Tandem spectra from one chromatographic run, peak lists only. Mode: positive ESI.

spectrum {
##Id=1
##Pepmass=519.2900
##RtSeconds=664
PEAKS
(297.2009,9)
(417.3462,12)
(435.3315,21)
(463.2032,100)
(474.3051,8)
(488.4201,14)
(491.3255,23)
(501.2578,64)
(502.3564,41)
(503.3223,19)
}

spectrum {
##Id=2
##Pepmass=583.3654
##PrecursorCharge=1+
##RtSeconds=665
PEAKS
(481.2551,43)
(482.3430,100)
(509.3578,16)
(510.3577,18)
(524.7220,18)
(525.3887,64)
(526.2226,36)
(527.2869,49)
(538.3818,47)
(565.3715,99)
}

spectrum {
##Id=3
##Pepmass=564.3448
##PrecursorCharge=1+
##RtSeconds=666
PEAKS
(341.1099,6)
(451.2463,5)
(463.1822,27)
(489.5163,4)
(491.3621,18)
(501.3558,11)
(508.2117,7)
(519.2589,100)
(546.3580,14)
(547.3716,8)
}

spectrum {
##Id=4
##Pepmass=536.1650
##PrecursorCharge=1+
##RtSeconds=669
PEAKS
(149.0451,57)
(167.0559,11)
(221.0846,11)
(281.0516,74)
(299.0623,100)
(341.0192,10)
(344.9771,24)
(359.0295,15)
(378.1816,11)
(415.0375,44)
}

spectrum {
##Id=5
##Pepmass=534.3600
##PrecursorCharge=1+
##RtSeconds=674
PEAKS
(320.1156,3)
(321.1118,3)
(375.1748,13)
(376.1763,73)
(377.1789,100)
(432.2390,48)
(433.2418,98)
(488.3024,8)
(489.3047,40)
(534.3607,8)
}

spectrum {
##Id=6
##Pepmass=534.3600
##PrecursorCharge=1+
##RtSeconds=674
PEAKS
(431.2310,2)
(432.2339,11)
(433.2094,19)
(487.4753,3)
(488.3381,32)
(489.2792,100)
(490.0012,5)
}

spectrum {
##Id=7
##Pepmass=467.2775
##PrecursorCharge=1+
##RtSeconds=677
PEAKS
(403.2509,7)
(404.2792,14)
(407.0705,8)
(411.2410,9)
(421.4756,13)
(424.4267,13)
(431.4467,7)
(449.3009,100)
(450.2698,36)
(458.7686,10)
}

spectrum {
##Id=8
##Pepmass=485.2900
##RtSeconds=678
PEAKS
(392.4127,5)
(404.2807,5)
(422.2497,17)
(424.9729,12)
(429.2738,45)
(440.3839,18)
(467.3504,19)
(468.3664,100)
(476.7368,8)
(485.2947,75)
}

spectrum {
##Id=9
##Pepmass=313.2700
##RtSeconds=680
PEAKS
(91.0561,25)
(129.0989,11)
(149.0511,17)
(183.0955,14)
(205.0173,100)
(239.1202,35)
(253.1444,27)
(257.2307,17)
(271.2297,28)
(295.1988,32)
}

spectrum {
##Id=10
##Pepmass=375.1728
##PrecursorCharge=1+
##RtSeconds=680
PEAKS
(263.0471,49)
(319.1100,100)
(375.1728,51)
}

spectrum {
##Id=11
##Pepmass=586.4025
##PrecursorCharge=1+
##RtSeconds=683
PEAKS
(431.3551,10)
(451.2832,4)
(487.2841,100)
(523.3834,16)
(526.3445,9)
(527.2327,5)
(541.4518,10)
(545.3678,9)
(568.3381,14)
(569.4642,47)
}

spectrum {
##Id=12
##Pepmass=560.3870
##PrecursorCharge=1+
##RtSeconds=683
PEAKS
(430.3381,22)
(467.2184,18)
(479.3003,21)
(487.2941,89)
(488.2821,16)
(497.4807,40)
(515.4584,100)
(524.7716,20)
(542.2502,57)
(543.2829,71)
}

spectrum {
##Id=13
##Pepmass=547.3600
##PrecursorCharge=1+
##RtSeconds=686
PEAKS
(362.2351,22)
(422.4264,6)
(471.1822,6)
(487.1754,13)
(488.3133,11)
(501.2540,6)
(502.2597,100)
(529.2388,40)
(530.2210,6)
(538.5232,6)
}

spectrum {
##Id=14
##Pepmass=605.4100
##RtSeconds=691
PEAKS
(265.2102,4)
(267.2263,2)
(321.2396,1)
(363.3135,1)
(545.3757,2)
(546.4216,16)
(547.3722,100)
(548.4457,1)
(560.3340,1)
(587.4456,3)
}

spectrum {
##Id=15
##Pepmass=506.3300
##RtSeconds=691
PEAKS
(155.0104,6)
(320.1114,7)
(321.1159,7)
(375.1716,11)
(376.1757,71)
(377.1785,100)
(387.1697,5)
(432.2389,16)
(433.2401,66)
(489.3008,13)
}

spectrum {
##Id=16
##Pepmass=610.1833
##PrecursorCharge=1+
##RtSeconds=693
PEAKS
(149.0450,21)
(221.0844,32)
(239.0949,14)
(281.0515,16)
(285.0099,36)
(299.0620,24)
(355.0701,100)
(400.9852,12)
(415.0366,9)
(418.9955,8)
}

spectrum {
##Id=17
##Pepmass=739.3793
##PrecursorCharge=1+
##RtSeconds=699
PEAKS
(455.2718,45)
(511.4782,33)
(553.7551,26)
(554.5414,100)
(565.1392,29)
(577.2911,27)
(677.6843,53)
(679.4006,28)
(721.3513,71)
(722.3651,84)
}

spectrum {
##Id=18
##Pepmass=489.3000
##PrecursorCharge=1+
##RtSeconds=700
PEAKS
(375.1436,1)
(376.1981,6)
(377.2080,12)
(431.3179,3)
(432.2679,30)
(433.2555,100)
(434.2382,4)
(471.3434,2)
(472.3416,1)
}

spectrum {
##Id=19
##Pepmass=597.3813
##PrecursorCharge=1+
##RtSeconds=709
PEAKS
(495.3888,13)
(505.1849,17)
(522.6169,13)
(534.3644,26)
(537.5236,14)
(541.2211,17)
(552.3585,36)
(579.3196,100)
(580.3178,38)
(588.6901,18)
}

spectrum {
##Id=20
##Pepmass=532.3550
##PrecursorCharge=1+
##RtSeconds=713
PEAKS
(319.1096,4)
(375.1728,100)
(431.2353,80)
(487.2977,27)
(532.3554,5)
}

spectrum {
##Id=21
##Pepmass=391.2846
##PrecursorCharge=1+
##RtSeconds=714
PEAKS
(113.0824,38)
(148.9644,100)
(166.9970,18)
(247.1728,3)
(261.1870,19)
(279.1054,94)
(335.1765,5)
(346.3122,3)
(373.3439,4)
(374.3564,3)
}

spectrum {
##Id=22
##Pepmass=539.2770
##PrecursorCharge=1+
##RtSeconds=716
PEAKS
(229.0826,7)
(282.1423,6)
(283.1749,8)
(284.1237,6)
(293.1906,30)
(311.2286,63)
(385.2981,100)
(506.1522,31)
(521.3351,54)
(522.1794,88)
}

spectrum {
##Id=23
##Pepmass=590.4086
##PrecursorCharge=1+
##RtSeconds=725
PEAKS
(306.0296,10)
(485.2765,10)
(503.2866,12)
(532.4384,11)
(533.2428,12)
(545.1682,25)
(555.3903,11)
(572.3652,35)
(573.3799,100)
(581.6604,11)
}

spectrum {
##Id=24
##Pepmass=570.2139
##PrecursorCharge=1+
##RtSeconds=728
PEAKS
(293.1978,7)
(311.1917,15)
(385.2634,82)
(449.0840,18)
(465.2906,13)
(507.4367,12)
(514.2093,6)
(525.2687,20)
(552.2579,100)
(553.3749,37)
}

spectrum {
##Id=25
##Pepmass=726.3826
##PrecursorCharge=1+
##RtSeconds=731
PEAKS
(364.4145,29)
(494.4970,25)
(541.4078,25)
(609.5519,29)
(628.3789,34)
(645.3440,36)
(669.3590,25)
(681.3784,42)
(708.5168,100)
(709.4354,33)
}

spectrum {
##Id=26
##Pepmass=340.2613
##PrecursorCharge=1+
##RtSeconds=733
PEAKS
(248.2073,10)
(279.9719,15)
(281.0652,7)
(283.0808,7)
(284.1893,9)
(295.0132,55)
(295.8139,6)
(322.1528,100)
(323.0831,39)
(325.1529,13)
}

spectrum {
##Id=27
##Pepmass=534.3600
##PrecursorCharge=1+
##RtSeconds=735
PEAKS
(320.1125,5)
(375.1745,14)
(376.1757,87)
(377.1786,98)
(431.2346,4)
(432.2384,41)
(433.2409,100)
(488.2999,5)
(489.3045,42)
(534.3613,10)
}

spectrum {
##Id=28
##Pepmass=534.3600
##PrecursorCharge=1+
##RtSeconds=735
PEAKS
(377.2455,1)
(431.2879,1)
(432.2190,7)
(433.2489,19)
(487.3654,1)
(488.3260,18)
(489.3053,100)
(489.9590,6)
(516.4695,1)
}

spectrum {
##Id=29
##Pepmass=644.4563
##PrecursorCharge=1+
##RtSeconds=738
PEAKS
(465.2670,20)
(487.3486,30)
(563.5090,16)
(581.2990,35)
(586.5261,17)
(599.5361,48)
(600.4585,24)
(626.4113,56)
(627.5067,100)
(644.4473,25)
}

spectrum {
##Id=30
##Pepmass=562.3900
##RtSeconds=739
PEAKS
(463.3211,14)
(481.3799,22)
(487.3167,100)
(488.3459,14)
(489.2503,12)
(499.3893,26)
(507.3185,14)
(517.2216,45)
(544.4065,32)
(545.4822,16)
}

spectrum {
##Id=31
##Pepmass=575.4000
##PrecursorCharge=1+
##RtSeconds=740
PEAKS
(319.3111,18)
(390.3734,19)
(471.2149,100)
(487.2775,31)
(488.3617,81)
(512.3993,33)
(529.4443,19)
(533.2879,22)
(557.3447,81)
(558.4041,21)
}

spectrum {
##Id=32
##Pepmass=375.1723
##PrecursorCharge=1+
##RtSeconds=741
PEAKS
(263.0472,49)
(319.1100,100)
(375.1728,53)
}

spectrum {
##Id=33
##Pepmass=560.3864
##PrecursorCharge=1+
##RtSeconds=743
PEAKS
(431.3384,13)
(462.2012,11)
(486.1224,15)
(487.3411,100)
(488.1753,15)
(497.4567,11)
(500.3178,26)
(518.4433,14)
(542.2914,32)
(543.3110,45)
}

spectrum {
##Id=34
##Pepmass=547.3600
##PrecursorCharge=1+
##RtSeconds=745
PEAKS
(362.3362,21)
(455.2887,12)
(487.2953,46)
(488.3933,15)
(489.4169,10)
(501.4683,13)
(502.2879,100)
(529.3230,54)
(530.4007,29)
(538.4894,9)
}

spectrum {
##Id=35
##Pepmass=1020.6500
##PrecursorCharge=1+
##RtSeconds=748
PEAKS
(737.7732,18)
(753.2826,18)
(763.2657,18)
(857.2296,36)
(901.6184,21)
(928.6061,17)
(929.5627,16)
(978.1088,31)
(1002.4353,100)
(1020.6501,48)
}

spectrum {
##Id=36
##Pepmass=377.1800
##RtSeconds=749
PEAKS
(263.0470,7)
(264.0503,24)
(265.0525,32)
(319.1089,4)
(320.1133,40)
(321.1156,100)
(377.1791,81)
}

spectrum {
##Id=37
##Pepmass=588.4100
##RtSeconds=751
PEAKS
(488.2909,42)
(489.4654,33)
(525.4306,29)
(527.2178,47)
(529.7806,33)
(531.2828,59)
(543.3778,100)
(545.3528,36)
(570.3463,91)
(571.4335,85)
}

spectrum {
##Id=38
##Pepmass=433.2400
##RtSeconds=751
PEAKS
(98.9844,100)
(147.1176,3)
(208.9531,9)
(210.9502,11)
(244.9964,3)
(320.1138,11)
(321.1156,15)
(376.1770,6)
(377.0878,3)
(377.1797,24)
}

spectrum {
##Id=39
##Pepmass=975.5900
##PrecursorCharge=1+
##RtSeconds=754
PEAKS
(375.2243,27)
(376.1464,31)
(377.2078,20)
(431.3395,21)
(432.3347,31)
(433.3035,24)
(487.3698,43)
(488.3346,100)
(489.4424,52)
(957.8607,15)
}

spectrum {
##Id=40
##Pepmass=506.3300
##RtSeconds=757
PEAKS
(263.0402,2)
(323.1806,3)
(328.2782,2)
(375.1772,5)
(376.1753,48)
(377.1788,65)
(427.2114,3)
(432.2389,23)
(433.2411,100)
(489.3035,49)
}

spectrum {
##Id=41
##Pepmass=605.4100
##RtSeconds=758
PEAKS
(265.2375,4)
(361.3405,2)
(545.3567,3)
(546.4553,22)
(547.3860,100)
(548.0049,4)
(549.1423,2)
(559.5439,1)
(560.4570,6)
(588.2471,3)
}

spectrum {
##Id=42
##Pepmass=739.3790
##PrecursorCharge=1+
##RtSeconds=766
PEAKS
(479.4712,23)
(545.3843,22)
(554.6697,100)
(641.5620,58)
(676.6431,23)
(680.0455,28)
(681.4843,58)
(703.4496,44)
(712.1484,35)
(721.7908,70)
}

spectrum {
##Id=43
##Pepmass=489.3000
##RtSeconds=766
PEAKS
(107.0939,5)
(176.9902,6)
(278.2197,7)
(319.1027,6)
(320.1120,25)
(321.1155,28)
(375.1692,12)
(376.1754,55)
(377.1788,100)
(442.7101,7)
}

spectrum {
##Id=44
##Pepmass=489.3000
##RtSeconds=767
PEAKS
(376.2593,7)
(377.2611,12)
(426.2995,3)
(431.2570,3)
(432.2629,27)
(433.2383,100)
(434.1364,2)
(444.2118,2)
(471.2266,7)
(472.3567,20)
}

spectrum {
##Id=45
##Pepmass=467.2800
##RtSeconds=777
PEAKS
(184.0701,20)
(313.3668,3)
(404.3308,6)
(407.8703,4)
(411.2017,6)
(422.3616,7)
(423.3095,4)
(426.0909,8)
(449.3394,34)
(450.4471,100)
}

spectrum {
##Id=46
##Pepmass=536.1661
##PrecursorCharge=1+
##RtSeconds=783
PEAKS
(149.0450,70)
(167.0556,15)
(221.0846,11)
(225.0429,10)
(281.0516,78)
(299.0623,100)
(326.9661,8)
(344.9768,36)
(359.0290,13)
(415.0374,12)
}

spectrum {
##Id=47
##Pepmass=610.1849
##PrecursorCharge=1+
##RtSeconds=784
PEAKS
(149.0450,18)
(221.0845,30)
(239.0951,15)
(281.0517,16)
(285.0100,33)
(299.0621,21)
(355.0703,100)
(400.9847,13)
(415.0371,9)
(418.9966,7)
}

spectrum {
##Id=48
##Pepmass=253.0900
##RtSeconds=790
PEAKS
(175.1425,9)
(193.1723,16)
(195.0407,35)
(197.1045,11)
(207.2493,12)
(211.0234,52)
(211.8682,6)
(217.1969,24)
(235.1606,100)
(236.1270,8)
}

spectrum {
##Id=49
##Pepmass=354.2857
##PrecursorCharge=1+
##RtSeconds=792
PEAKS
(103.0237,100)
(119.0679,2)
(175.0341,69)
(266.9765,3)
(291.1856,1)
(294.2354,2)
(296.2090,1)
(309.1862,5)
(336.3105,10)
(337.2054,36)
}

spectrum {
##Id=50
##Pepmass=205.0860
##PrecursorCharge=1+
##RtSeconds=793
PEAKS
(130.0276,5)
(144.9939,47)
(146.8913,19)
(149.0599,13)
(163.1027,23)
(164.0099,100)
(177.1130,10)
(182.9479,6)
(187.1365,27)
(188.1355,26)
}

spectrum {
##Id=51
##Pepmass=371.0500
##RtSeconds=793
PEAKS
(116.9683,14)
(118.9838,2)
(159.0152,3)
(195.0362,100)
(268.9502,8)
(295.0021,2)
(310.9975,11)
(329.0080,10)
(353.0441,4)
(371.0552,5)
}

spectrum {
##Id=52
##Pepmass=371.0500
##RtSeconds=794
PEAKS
(129.0243,22)
(146.9724,19)
(194.9668,20)
(241.2224,28)
(259.1494,79)
(311.1323,15)
(326.2570,11)
(329.0288,100)
(353.1174,34)
(355.0305,37)
}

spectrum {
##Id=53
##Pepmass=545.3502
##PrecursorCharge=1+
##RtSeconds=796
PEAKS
(426.1317,14)
(458.4189,22)
(469.2525,21)
(482.4336,55)
(485.2605,39)
(499.6620,20)
(500.3976,44)
(501.6136,16)
(527.3024,100)
(528.0510,26)
}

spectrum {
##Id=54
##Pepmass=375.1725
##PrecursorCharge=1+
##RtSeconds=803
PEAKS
(255.2318,1)
(263.0471,49)
(319.1100,100)
(375.1727,50)
}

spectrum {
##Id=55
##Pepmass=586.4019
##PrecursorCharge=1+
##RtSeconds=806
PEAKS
(487.3514,9)
(493.4494,5)
(505.4182,7)
(523.2702,22)
(526.1492,5)
(528.6494,4)
(541.4186,10)
(551.2788,6)
(568.1733,13)
(569.3759,100)
}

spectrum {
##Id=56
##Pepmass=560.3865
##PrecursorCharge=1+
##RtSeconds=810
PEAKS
(321.0033,15)
(361.2982,13)
(441.2193,14)
(479.3787,22)
(481.3444,12)
(497.4898,31)
(512.5952,12)
(515.3384,100)
(542.3468,52)
(543.3835,54)
}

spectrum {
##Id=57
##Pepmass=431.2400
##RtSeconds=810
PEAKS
(98.9844,100)
(208.9531,30)
(210.9501,16)
(311.2938,4)
(318.9250,3)
(319.1095,17)
(320.9187,4)
(343.0167,5)
(361.0272,8)
(375.1725,48)
}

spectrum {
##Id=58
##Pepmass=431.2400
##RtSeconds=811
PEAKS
(208.9757,2)
(237.0681,2)
(311.2470,2)
(318.8918,10)
(320.9052,17)
(342.9955,5)
(368.1953,1)
(375.2064,100)
(413.2377,4)
}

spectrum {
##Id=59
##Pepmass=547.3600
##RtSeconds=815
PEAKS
(361.3798,3)
(362.3860,10)
(442.3503,4)
(487.4425,4)
(489.4024,4)
(502.1991,17)
(515.2131,3)
(529.3444,47)
(530.4252,100)
(538.3255,10)
}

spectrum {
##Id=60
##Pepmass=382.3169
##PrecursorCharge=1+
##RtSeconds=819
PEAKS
(103.0760,100)
(174.9793,71)
(319.3206,9)
(322.1433,9)
(323.9021,8)
(325.0875,7)
(337.1567,56)
(338.0315,9)
(364.3130,58)
(365.1795,21)
}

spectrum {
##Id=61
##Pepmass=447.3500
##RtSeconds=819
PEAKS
(118.0500,100)
(149.0234,95)
(164.9269,20)
(177.0304,28)
(189.0751,23)
(259.0123,31)
(343.0177,27)
(361.0288,38)
(393.7365,23)
(447.3469,31)
}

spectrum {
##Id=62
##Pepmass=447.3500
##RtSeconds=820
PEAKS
(99.0308,18)
(141.0945,67)
(148.9635,11)
(289.1227,100)
(307.1073,37)
(391.2017,19)
(402.4941,11)
(429.2068,34)
(430.2243,14)
(431.0917,86)
}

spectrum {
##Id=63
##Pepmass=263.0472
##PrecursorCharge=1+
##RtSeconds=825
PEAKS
(123.0626,14)
(133.0917,12)
(149.1811,15)
(189.1256,7)
(203.0883,13)
(205.1563,11)
(217.1971,8)
(221.1765,19)
(245.2159,100)
(246.1606,7)
}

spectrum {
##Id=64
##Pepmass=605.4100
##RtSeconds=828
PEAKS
(265.1803,4)
(267.1994,2)
(321.3114,1)
(545.2750,1)
(546.3840,15)
(547.3568,100)
(548.2187,2)
(587.4974,3)
(588.3408,2)
}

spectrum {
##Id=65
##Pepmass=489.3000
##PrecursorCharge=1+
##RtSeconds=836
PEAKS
(319.1099,6)
(320.1129,14)
(321.1157,15)
(375.1719,11)
(376.1756,58)
(377.1786,100)
(400.9883,2)
(432.2385,3)
(433.2433,13)
(473.1313,2)
}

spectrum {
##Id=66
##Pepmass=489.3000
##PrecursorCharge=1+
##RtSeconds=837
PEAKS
(375.2254,1)
(376.2224,7)
(377.2043,11)
(431.2379,3)
(432.3028,33)
(433.2452,100)
(434.0009,5)
}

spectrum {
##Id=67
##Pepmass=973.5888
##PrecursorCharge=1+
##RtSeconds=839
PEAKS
(262.9916,5)
(319.0617,9)
(375.1418,57)
(376.0916,2)
(431.2130,48)
(487.2914,100)
(488.2050,2)
(917.5664,2)
}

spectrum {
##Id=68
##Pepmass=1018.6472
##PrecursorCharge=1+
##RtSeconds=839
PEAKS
(429.4685,10)
(517.4414,13)
(518.5494,16)
(531.3676,100)
(532.4333,96)
(860.6715,13)
(865.5391,11)
(960.2864,10)
(981.2150,13)
(1001.7552,13)
}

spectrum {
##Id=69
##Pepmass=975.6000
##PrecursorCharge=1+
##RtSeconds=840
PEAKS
(319.1522,10)
(375.1808,40)
(376.1833,51)
(377.1813,16)
(431.2643,28)
(432.2672,40)
(433.2634,21)
(487.3352,53)
(488.3402,100)
(489.3134,61)
}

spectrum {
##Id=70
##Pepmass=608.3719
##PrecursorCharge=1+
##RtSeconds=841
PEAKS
(267.2659,38)
(510.4963,27)
(533.5181,25)
(545.4646,34)
(548.3314,25)
(549.2964,26)
(552.2736,45)
(563.4030,57)
(590.4421,100)
(591.4170,67)
}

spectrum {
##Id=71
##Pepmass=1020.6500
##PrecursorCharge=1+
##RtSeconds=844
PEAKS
(376.1780,44)
(534.1055,33)
(794.4709,38)
(915.8832,33)
(948.4401,44)
(960.5389,46)
(964.6426,60)
(975.4843,31)
(1002.7917,87)
(1003.7148,100)
}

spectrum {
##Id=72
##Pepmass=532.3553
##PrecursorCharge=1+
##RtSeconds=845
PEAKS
(319.1101,4)
(375.1728,100)
(431.2354,79)
(487.2978,26)
(532.3552,5)
}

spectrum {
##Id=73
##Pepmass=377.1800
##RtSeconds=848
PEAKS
(135.0804,2)
(263.0469,10)
(264.0505,35)
(265.0528,43)
(319.1079,4)
(320.1134,34)
(321.1158,100)
(377.1794,54)
}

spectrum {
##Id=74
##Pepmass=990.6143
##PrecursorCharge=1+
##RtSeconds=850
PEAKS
(504.3680,32)
(660.8958,32)
(664.7532,26)
(686.6627,28)
(847.7554,37)
(869.5116,86)
(908.8402,38)
(933.6798,41)
(954.3860,37)
(972.7135,100)
}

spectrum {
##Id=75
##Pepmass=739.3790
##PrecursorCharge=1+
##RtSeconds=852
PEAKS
(422.3446,36)
(545.4725,55)
(554.4578,100)
(641.6021,52)
(652.4114,44)
(694.0789,35)
(704.3403,35)
(707.4344,44)
(721.3391,48)
(722.2642,44)
}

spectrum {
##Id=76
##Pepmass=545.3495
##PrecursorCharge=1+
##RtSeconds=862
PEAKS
(183.9990,51)
(185.0009,19)
(185.9846,12)
(361.2411,11)
(403.2746,3)
(441.2673,4)
(501.2530,8)
(527.3801,15)
(528.3625,79)
(529.3844,100)
}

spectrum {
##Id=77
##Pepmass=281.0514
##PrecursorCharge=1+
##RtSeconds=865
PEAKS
(105.0574,7)
(169.1797,4)
(175.1997,4)
(193.1452,5)
(207.1528,6)
(223.1083,5)
(237.0142,4)
(245.1770,22)
(262.2788,8)
(263.2357,100)
}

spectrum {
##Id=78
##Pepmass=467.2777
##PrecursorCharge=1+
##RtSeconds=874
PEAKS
(389.1970,28)
(407.3870,13)
(411.1729,16)
(421.3784,22)
(422.2714,29)
(431.3473,11)
(435.1379,36)
(449.3326,100)
(450.2662,35)
(458.8076,11)
}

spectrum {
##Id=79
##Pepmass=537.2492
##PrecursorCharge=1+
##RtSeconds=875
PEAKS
(149.0451,88)
(184.0736,57)
(281.0517,69)
(282.0519,82)
(299.0623,95)
(300.0629,100)
(344.9770,18)
(345.9771,28)
(415.0375,23)
(416.0375,71)
}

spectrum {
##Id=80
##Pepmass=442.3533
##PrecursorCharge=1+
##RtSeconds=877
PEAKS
(145.0016,28)
(221.1800,38)
(239.1498,93)
(245.2460,26)
(263.2616,19)
(270.2901,17)
(271.1400,22)
(383.2611,77)
(397.2555,100)
(424.3411,18)
}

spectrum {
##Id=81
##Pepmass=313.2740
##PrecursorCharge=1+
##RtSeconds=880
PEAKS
(123.0993,17)
(183.1302,22)
(205.0173,73)
(239.1236,73)
(253.2025,66)
(257.2247,57)
(267.1696,20)
(271.1659,35)
(281.2119,24)
(295.2048,100)
}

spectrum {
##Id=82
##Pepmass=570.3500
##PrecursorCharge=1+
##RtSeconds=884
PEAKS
(104.1072,52)
(105.1105,15)
(125.0000,2)
(167.9799,3)
(184.0735,100)
(185.0772,32)
(186.0779,17)
(509.2036,10)
(552.3361,11)
(570.3457,12)
}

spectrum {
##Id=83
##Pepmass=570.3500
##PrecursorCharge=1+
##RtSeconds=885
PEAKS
(184.0372,14)
(185.0598,6)
(186.0810,2)
(385.3179,8)
(507.2803,2)
(509.2413,11)
(525.3378,2)
(550.4613,3)
(552.3744,100)
(553.4724,17)
}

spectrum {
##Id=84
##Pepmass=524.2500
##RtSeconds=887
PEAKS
(163.9465,9)
(339.2948,42)
(401.2635,8)
(419.3209,5)
(479.3617,26)
(481.2576,100)
(482.1622,10)
(505.3972,5)
(506.3443,71)
(507.3902,6)
}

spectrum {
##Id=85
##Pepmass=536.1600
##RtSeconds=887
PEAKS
(149.0450,63)
(167.0555,12)
(184.0733,28)
(221.0842,12)
(223.0637,10)
(281.0514,78)
(299.0620,100)
(344.9763,27)
(359.0288,16)
(415.0369,37)
}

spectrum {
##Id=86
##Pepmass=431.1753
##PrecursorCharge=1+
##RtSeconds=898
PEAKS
(215.0573,11)
(241.1296,8)
(271.1724,22)
(279.1205,15)
(318.9249,30)
(320.8861,54)
(335.1316,56)
(342.9613,12)
(375.1106,100)
(413.1328,9)
}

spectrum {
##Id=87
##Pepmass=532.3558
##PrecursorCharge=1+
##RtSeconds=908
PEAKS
(319.1097,5)
(375.1726,100)
(431.2352,77)
(487.2976,27)
(532.3539,5)
}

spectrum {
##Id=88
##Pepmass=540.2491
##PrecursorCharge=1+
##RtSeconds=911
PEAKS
(127.0155,16)
(179.0468,15)
(181.0261,51)
(195.0416,11)
(227.0469,9)
(283.1096,22)
(313.1202,71)
(369.1831,100)
(439.1283,97)
(495.1906,61)
}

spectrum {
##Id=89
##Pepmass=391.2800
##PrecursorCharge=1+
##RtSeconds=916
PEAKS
(113.0854,32)
(148.9789,100)
(166.9510,22)
(261.0879,22)
(279.1129,95)
(333.2457,2)
(334.9463,6)
(346.2755,2)
(373.2623,10)
(374.1311,2)
}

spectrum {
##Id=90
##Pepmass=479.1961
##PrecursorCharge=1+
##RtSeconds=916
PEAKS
(117.0102,84)
(118.0135,16)
(127.0155,87)
(147.0206,50)
(179.0467,34)
(209.0575,21)
(243.0183,29)
(273.0289,100)
(274.0324,52)
(354.1908,23)
}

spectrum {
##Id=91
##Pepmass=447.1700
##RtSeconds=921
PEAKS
(215.1144,12)
(223.0690,10)
(241.1039,6)
(258.9868,16)
(271.1820,20)
(279.0901,22)
(289.1943,5)
(335.1313,100)
(391.1156,91)
(431.0330,8)
}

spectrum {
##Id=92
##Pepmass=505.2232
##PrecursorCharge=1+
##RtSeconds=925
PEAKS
(362.3616,4)
(363.3325,4)
(364.2885,8)
(445.3719,9)
(446.3480,5)
(460.2816,5)
(463.3599,5)
(486.3511,7)
(487.3614,47)
(488.3326,100)
}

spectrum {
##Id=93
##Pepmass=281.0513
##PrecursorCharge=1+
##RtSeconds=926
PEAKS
(165.1418,5)
(197.1405,4)
(221.1396,37)
(235.2529,13)
(239.1709,5)
(245.2424,25)
(246.1618,4)
(253.2040,6)
(263.2220,100)
(264.2606,9)
}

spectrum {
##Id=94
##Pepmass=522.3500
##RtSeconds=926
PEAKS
(104.1072,47)
(105.1105,14)
(106.1107,1)
(124.9998,3)
(184.0735,100)
(185.0772,37)
(186.0779,24)
(339.2808,1)
(504.3348,7)
(522.3470,8)
}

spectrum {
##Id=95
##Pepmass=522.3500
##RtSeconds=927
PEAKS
(184.0198,26)
(185.0111,8)
(186.0293,5)
(337.2307,1)
(477.2526,2)
(502.4309,3)
(503.3743,41)
(504.3482,100)
(505.0549,5)
}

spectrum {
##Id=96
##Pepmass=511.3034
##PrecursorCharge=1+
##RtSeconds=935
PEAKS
(339.2661,13)
(448.3753,14)
(451.4531,10)
(453.3760,13)
(465.2692,65)
(466.3224,100)
(467.3105,10)
(475.3304,12)
(493.2746,66)
(494.2457,17)
}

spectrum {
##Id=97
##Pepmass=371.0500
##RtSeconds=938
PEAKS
(116.9682,15)
(118.9839,2)
(159.0151,3)
(192.8973,2)
(195.0361,100)
(268.9500,8)
(310.9973,10)
(329.0079,12)
(353.0437,5)
(371.0550,6)
}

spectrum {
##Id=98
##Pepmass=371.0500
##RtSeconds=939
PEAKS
(128.9804,18)
(147.0113,10)
(194.9568,25)
(241.0996,16)
(259.1302,53)
(294.9669,7)
(311.0728,10)
(328.9731,100)
(352.9988,42)
(355.0453,46)
}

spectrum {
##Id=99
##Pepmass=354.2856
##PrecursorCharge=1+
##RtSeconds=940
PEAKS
(103.0458,100)
(175.0132,68)
(266.9265,3)
(309.1654,7)
(312.2112,1)
(336.2822,13)
(337.2146,39)
}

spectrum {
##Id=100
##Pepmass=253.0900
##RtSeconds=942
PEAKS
(97.1149,5)
(123.1509,8)
(168.9720,4)
(193.1487,15)
(195.0226,31)
(197.1214,11)
(207.1726,19)
(211.0266,37)
(217.2284,20)
(235.1794,100)
}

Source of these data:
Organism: Mus musculus
MS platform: LTQ Orbitrap Velos
Material: lung
Time: 4 days
Method: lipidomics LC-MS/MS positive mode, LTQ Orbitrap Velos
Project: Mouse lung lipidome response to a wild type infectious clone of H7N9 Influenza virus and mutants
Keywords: omics, lipidomics, H7N9
Accession: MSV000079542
